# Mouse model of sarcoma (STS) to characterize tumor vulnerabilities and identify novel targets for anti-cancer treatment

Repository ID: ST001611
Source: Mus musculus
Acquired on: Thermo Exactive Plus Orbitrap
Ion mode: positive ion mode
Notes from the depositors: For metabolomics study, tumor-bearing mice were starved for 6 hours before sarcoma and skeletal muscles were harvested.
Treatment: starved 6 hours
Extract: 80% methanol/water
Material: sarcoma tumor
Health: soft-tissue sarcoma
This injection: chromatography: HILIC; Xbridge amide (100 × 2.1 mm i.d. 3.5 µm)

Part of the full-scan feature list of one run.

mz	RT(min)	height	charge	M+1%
634.594	7.26	8.1e5	-	-
697.602	7.26	7.3e5	1	60
760.110	7.26	6.9e5	2	128
884.624	7.26	5.6e5	2	61
126.020	7.28	1.8e7	-	-
182.081	7.28	9.9e6	1	11
126.018	7.28	6.4e6	-	-
126.027	7.28	3.8e6	1	16
165.055	7.28	2.5e6	1	11
697.102	7.28	1.9e6	-	-
626.582	7.28	1.3e6	1	62
518.093	7.28	9.8e5	1	16
630.073	7.28	8.6e5	1	14
387.036	7.28	6.5e5	2	26
123.044	7.30	1.2e6	-	-
395.025	7.30	8.8e5	2	28
119.049	7.30	7.8e5	-	-
147.044	7.30	6.6e5	-	-
307.096	7.30	6.2e5	1	7
72.081	7.32	6.4e6	1	4
243.101	7.32	2.0e6	1	7
104.071	7.32	9.4e5	-	-
493.131	7.32	7.4e5	-	-
413.998	7.32	6.2e5	1	11
138.055	7.34	3.6e6	1	7
119.090	7.34	8.1e5	-	-
163.969	7.34	6.1e5	-	-
288.984	7.34	5.7e5	-	-
262.165	7.36	3.2e6	1	14
241.085	7.36	6.0e5	-	-
204.995	7.36	5.6e5	-	-
116.071	7.38	7.2e7	1	6
174.149	7.38	9.0e5	1	9
204.123	7.40	3.3e8	1	10
70.065	7.40	3.7e6	1	8
85.029	7.40	2.6e6	1	5
407.239	7.40	2.3e6	1	19
124.025	7.40	1.5e6	1	12
205.121	7.40	1.2e6	-	-
226.105	7.40	1.1e6	1	10
99.092	7.40	8.8e5	-	-
214.039	7.40	7.6e5	1	8
144.102	7.40	6.0e5	-	-
145.050	7.40	5.8e5	-	-
72.081	7.42	2.5e6	-	-
432.271	7.42	2.3e6	1	23
130.086	7.42	1.1e6	1	6
84.081	7.42	5.7e5	-	-
98.975	7.44	3.5e6	1	2
140.002	7.44	2.8e6	1	5
198.098	7.44	8.3e5	1	9
229.155	7.46	2.0e8	1	12
588.111	7.46	4.1e6	1	20
457.302	7.46	2.5e6	1	23
230.152	7.46	1.5e6	-	-
251.137	7.46	1.2e6	1	8
165.051	7.46	9.7e5	1	12
205.068	7.47	2.3e6	1	7
279.039	7.47	9.2e5	1	10
203.053	7.49	2.0e7	1	6
383.116	7.49	1.0e6	1	13
248.149	7.52	2.1e7	1	12
241.155	7.52	4.5e6	1	11
127.098	7.52	3.0e6	1	6
219.027	7.52	1.8e6	1	6
99.092	7.52	1.6e6	1	5
332.164	7.52	1.0e6	1	14
252.078	7.54	1.4e6	-	-
142.035	7.54	1.0e6	1	5
306.076	7.54	9.4e5	1	8
102.091	7.54	8.4e5	1	5
268.052	7.54	8.2e5	-	-
328.058	7.54	6.3e5	-	-
218.139	7.54	6.2e5	-	-
158.013	7.54	5.5e5	1	6
241.011	7.56	1.1e6	1	6
104.071	7.56	9.6e5	1	5
328.224	7.56	8.9e5	1	16
344.092	7.56	7.6e5	-	-
535.165	7.56	7.4e5	-	-
230.096	7.58	1.1e7	1	9
118.086	7.58	7.3e6	-	-
98.984	7.58	3.3e6	-	-
186.106	7.58	1.2e6	1	7
262.129	7.58	7.4e5	-	-
84.081	7.58	5.5e5	1	7
348.071	7.60	2.0e7	1	10
560.079	7.60	8.3e6	1	16
136.062	7.60	1.0e6	-	-
183.044	7.60	7.9e5	-	-
98.984	7.62	1.6e7	-	-
173.021	7.62	7.1e6	1	3
198.124	7.62	1.1e6	1	9
88.076	7.64	7.5e6	1	5
248.113	7.64	3.4e6	1	11
171.006	7.64	1.5e6	1	4
143.082	7.64	1.0e6	-	-
241.049	7.64	9.5e5	1	5
608.090	7.64	8.0e5	1	19
308.091	7.66	8.4e7	1	11
148.061	7.66	7.7e7	1	6
130.050	7.66	2.2e7	1	5
84.044	7.66	1.3e7	1	5
110.027	7.66	5.3e6	1	2
102.055	7.66	4.5e6	1	4
179.049	7.66	1.4e6	-	-
194.118	7.66	1.2e6	1	9
146.081	7.66	9.3e5	-	-
166.086	7.66	9.1e5	-	-
330.073	7.66	6.8e5	-	-
472.097	7.66	6.0e5	-	-
496.108	7.68	6.6e6	1	15
656.139	7.68	5.5e6	1	23
325.043	7.68	2.7e6	1	9
97.028	7.68	1.2e6	-	-
673.091	7.68	7.0e5	-	-
458.075	7.68	6.9e5	-	-
160.097	7.68	6.3e5	-	-
132.077	7.69	3.4e8	-	-
349.055	7.69	1.2e8	1	11
137.046	7.69	7.5e7	1	5
697.101	7.69	2.3e7	1	25
233.067	7.69	1.6e6	-	-
371.036	7.69	1.4e6	-	-
176.128	7.69	5.7e5	-	-
828.172	7.71	4.7e6	1	28
438.102	7.71	1.0e6	-	-
262.129	7.71	6.3e5	-	-
249.156	7.71	5.8e5	-	-
480.124	7.73	4.1e7	1	15
133.074	7.73	1.6e7	1	6
134.045	7.73	5.9e5	-	-
263.146	7.75	1.3e8	1	9
90.055	7.75	3.7e7	1	3
611.194	7.75	1.5e7	1	20
742.263	7.75	3.6e6	1	30
264.143	7.75	2.2e6	-	-
873.332	7.75	1.5e6	-	-
87.079	7.75	9.2e5	-	-
115.050	7.75	7.1e5	-	-
578.416	7.75	6.0e5	-	-
132.077	7.77	2.1e9	1	4
133.080	7.77	9.0e7	1	1
133.074	7.77	2.0e7	1	5
114.066	7.77	1.5e7	1	4
525.286	7.77	1.5e7	1	18
394.216	7.77	3.9e6	1	12
492.194	7.77	1.8e6	1	15
623.262	7.77	1.3e6	-	-
754.331	7.77	1.2e6	-	-
656.355	7.77	8.0e5	-	-
72.055	7.77	7.3e5	-	-
852.309	7.77	7.1e5	-	-
87.055	7.77	5.6e5	-	-
104.107	7.81	1.7e7	-	-
654.246	7.81	1.8e6	-	-
154.059	7.81	1.3e6	-	-
795.186	7.81	9.5e5	1	31
136.048	7.81	8.1e5	-	-
332.562	7.81	5.3e5	-	-
162.113	7.83	2.7e8	1	7
664.117	7.83	4.4e6	1	26
109.028	7.83	2.9e6	1	6
392.107	7.83	1.4e6	-	-
123.055	7.83	9.7e5	-	-
163.110	7.83	9.6e5	-	-
364.066	7.83	8.1e5	-	-
102.091	7.83	6.2e5	-	-
98.984	7.85	1.2e7	-	-
127.039	7.85	1.2e7	1	7
243.027	7.85	1.1e7	1	7
225.016	7.85	9.9e6	1	6
261.037	7.85	8.6e6	1	7
521.067	7.85	5.5e6	1	13
207.005	7.85	5.3e6	-	-
278.064	7.85	2.1e6	1	6
609.085	7.85	1.7e6	-	-
428.037	7.85	1.5e6	1	11
350.085	7.85	1.3e6	-	-
207.145	7.85	1.3e6	-	-
489.115	7.85	9.1e5	1	23
503.057	7.85	8.4e5	-	-
324.059	7.85	6.9e5	-	-
85.028	7.85	6.9e5	-	-
104.107	7.87	1.8e8	-	-
336.069	7.87	1.6e7	1	9
120.066	7.87	1.3e7	1	4
76.076	7.87	1.1e7	1	3
76.039	7.87	9.6e6	1	2
380.095	7.87	4.8e6	1	11
74.060	7.87	2.3e6	1	4
283.019	7.87	1.7e6	1	6
129.066	7.87	7.4e5	-	-
322.071	7.88	3.8e6	1	10
613.159	7.88	1.8e6	1	27
339.097	7.88	1.2e6	1	11
126.022	7.88	9.7e5	-	-
191.066	7.88	5.7e5	-	-
229.155	7.90	7.1e7	1	12
76.076	7.90	1.1e7	1	3
102.055	7.90	2.4e6	1	4
84.044	7.92	1.5e7	1	8
105.110	7.92	1.2e7	1	2
104.111	7.92	1.8e6	-	-
198.089	7.92	9.6e5	1	9
407.106	7.92	6.6e5	1	10
495.124	7.94	2.0e6	1	17
104.112	7.94	6.7e5	-	-
104.102	7.94	5.5e5	-	-
147.077	7.96	1.6e8	1	0
130.050	7.96	1.3e8	1	6
258.110	7.96	1.0e8	1	9
84.044	7.96	2.6e7	1	5
148.080	7.96	9.3e6	1	2
101.071	7.96	2.6e6	1	5
148.074	7.96	1.2e6	-	-
389.180	7.96	8.4e5	1	13
515.213	7.96	6.5e5	-	-
106.050	7.98	7.1e6	1	6
114.066	7.98	3.6e6	-	-
169.059	7.98	3.0e6	1	5
280.092	7.98	1.3e6	1	9
84.044	8.00	1.7e7	1	7
88.039	8.00	1.5e6	1	4
241.155	8.00	1.3e6	1	12
176.128	8.00	8.8e5	-	-
146.118	8.02	2.6e7	1	7
106.050	8.02	1.3e7	1	3
216.063	8.02	6.9e6	1	5
357.214	8.02	6.5e6	1	15
87.055	8.02	6.7e5	-	-
99.092	8.02	6.1e5	-	-
198.053	8.02	5.8e5	-	-
133.061	8.04	6.6e6	1	5
142.027	8.04	2.1e6	1	3
176.103	8.06	1.7e7	1	7
159.077	8.06	1.5e7	1	6
160.133	8.08	2.6e8	1	8
161.131	8.08	1.1e6	1	7
198.085	8.08	9.5e5	1	6
427.096	8.08	8.0e5	1	17
140.002	8.10	7.2e5	-	-
257.090	8.10	6.4e5	-	-
325.113	8.10	6.3e5	1	14
360.150	8.12	2.4e6	1	13
218.114	8.18	7.5e5	1	10
156.077	8.20	1.2e7	1	7
203.053	8.20	8.3e5	-	-
174.088	8.20	6.1e5	1	7
184.074	8.22	1.5e7	1	5
194.118	8.22	5.9e5	1	10
118.086	8.24	4.0e6	1	5
133.080	8.24	1.6e6	1	2
140.002	8.24	7.4e5	-	-
299.172	8.24	6.3e5	1	13
270.101	8.27	1.2e6	1	10
130.098	8.33	1.7e6	-	-
351.159	8.33	5.9e5	1	16
127.098	8.33	5.4e5	-	-
110.071	8.37	6.6e6	1	5
249.096	8.37	2.8e6	1	13
198.088	8.37	8.0e5	1	5
453.221	8.37	5.6e5	-	-
265.070	8.37	5.5e5	-	-
227.114	8.39	1.6e8	1	10
210.088	8.39	6.2e6	1	9
467.237	8.39	3.0e6	1	20
228.111	8.39	2.5e6	-	-
181.109	8.39	1.4e6	1	8
209.104	8.39	1.0e6	-	-
96.067	8.39	5.8e5	-	-
241.130	8.41	6.2e8	1	11
121.069	8.41	1.7e7	1	2
212.103	8.41	1.6e7	1	9
170.093	8.41	1.0e7	1	7
481.252	8.41	5.2e6	1	22
121.570	8.41	1.9e6	-	-
168.113	8.41	1.4e6	1	13
224.103	8.41	9.2e5	-	-
124.087	8.41	6.7e5	1	6
242.127	8.43	8.5e6	-	-
263.112	8.43	6.1e6	1	12
197.140	8.43	1.5e6	1	8
109.076	8.43	1.3e6	1	4
153.066	8.43	9.3e5	-	-
126.103	8.43	8.0e5	-	-
279.086	8.43	7.6e5	-	-
260.103	8.43	6.8e5	-	-
96.067	8.43	6.5e5	-	-
176.165	8.45	2.8e6	1	9
276.192	8.45	1.8e6	1	14
522.204	8.47	2.4e6	1	24
325.113	8.47	9.9e5	1	17
132.077	8.51	1.8e7	1	4
282.120	8.51	2.6e6	1	11
137.071	8.51	2.5e6	1	8
114.066	8.51	1.5e6	-	-
99.092	8.51	5.8e5	1	7
130.098	8.53	2.1e6	1	6
140.002	8.53	8.6e5	-	-
205.119	8.55	1.4e6	1	8
242.642	8.67	6.0e5	2	25
684.256	8.69	5.9e5	1	27
98.975	8.74	1.5e6	-	-
128.071	8.79	9.6e5	1	6
142.035	8.81	7.7e5	1	12
156.042	8.88	1.9e6	1	5
160.902	8.90	1.8e6	-	-
174.896	8.90	7.9e5	-	-
314.788	8.90	6.1e5	-	-
137.944	8.92	2.0e6	-	-
212.852	8.92	1.9e6	-	-
96.925	8.92	1.1e6	-	-
84.911	8.94	1.0e6	-	-
194.905	8.94	5.7e5	-	-
292.882	8.96	2.5e6	1	5
220.902	8.96	7.7e5	-	-
122.925	8.96	7.3e5	-	-
140.937	8.96	7.1e5	-	-
318.919	8.96	5.4e5	-	-
470.807	8.98	4.1e6	1	8
666.761	8.98	4.0e6	1	20
764.738	8.98	3.3e6	1	22
568.784	8.98	2.6e6	1	16
630.823	8.98	2.6e6	1	14
532.845	8.98	2.3e6	1	14
374.828	8.98	2.0e6	-	-
318.879	8.98	1.9e6	1	6
862.715	8.98	1.8e6	1	28
486.838	8.98	1.7e6	-	-
584.815	8.98	1.2e6	1	12
414.898	8.98	1.2e6	1	10
434.867	8.98	1.0e6	1	10
512.875	8.98	9.8e5	1	12
612.810	8.98	8.5e5	1	19
488.836	8.98	8.4e5	1	11
530.828	8.98	8.3e5	1	10
630.802	8.98	7.3e5	1	10
768.736	8.98	5.7e5	1	20
670.761	8.98	5.6e5	1	15
136.940	9.00	1.3e8	1	2
332.895	9.00	1.1e8	1	7
234.917	9.00	9.0e7	1	5
528.849	9.00	3.1e7	1	11
626.826	9.00	2.5e7	1	13
430.872	9.00	2.1e7	1	9
724.803	9.00	5.5e6	1	16
336.890	9.00	3.2e6	1	8
822.780	9.00	2.3e6	1	16
238.914	9.00	1.5e6	1	6
84.911	9.00	1.1e6	-	-
610.852	9.00	8.7e5	1	13
728.800	9.00	8.6e5	1	17
514.833	9.02	7.5e5	-	-
372.830	9.06	5.7e6	1	7
192.907	9.06	2.7e6	1	4
334.875	9.06	7.3e5	1	10
234.905	9.06	6.4e5	-	-
234.908	9.06	5.9e5	-	-
290.884	9.07	8.7e6	1	4
136.935	9.07	8.7e5	-	-
136.936	9.07	7.6e5	-	-
176.876	9.13	4.6e7	1	1
274.853	9.13	8.1e5	1	5
180.872	9.13	7.3e5	-	-
136.947	9.13	5.9e5	-	-
94.930	9.15	1.2e7	-	-
330.819	9.15	1.1e6	1	3
96.925	9.15	1.0e6	-	-
96.928	9.17	1.8e6	-	-
314.788	9.19	7.0e5	-	-
316.921	9.23	3.4e6	1	6
156.042	9.23	1.9e6	1	5
274.910	9.23	1.1e6	-	-
160.902	9.25	1.2e7	-	-
218.944	9.25	5.1e6	1	4
162.900	9.25	1.7e6	-	-
144.928	9.27	1.8e7	1	1
300.947	9.27	6.1e6	1	6
382.950	9.27	2.0e6	1	10
78.956	9.27	1.8e6	-	-
324.908	9.27	1.6e6	-	-
258.936	9.27	1.2e6	-	-
250.892	9.27	7.9e5	-	-
180.904	9.27	7.1e5	-	-
406.911	9.27	6.9e5	-	-
284.973	9.29	2.3e7	1	7
202.970	9.29	8.5e6	1	5
120.966	9.29	4.4e6	1	3
308.934	9.29	4.0e6	1	6
242.962	9.29	4.0e6	1	5
390.937	9.29	1.8e6	1	9
464.953	9.29	1.2e6	1	14
266.923	9.29	1.2e6	-	-
348.927	9.29	5.9e5	-	-
488.915	9.29	5.5e5	-	-
366.976	9.31	6.5e6	1	9
448.979	9.31	4.3e6	1	12
530.983	9.31	2.3e6	1	14
472.940	9.31	1.3e6	1	9
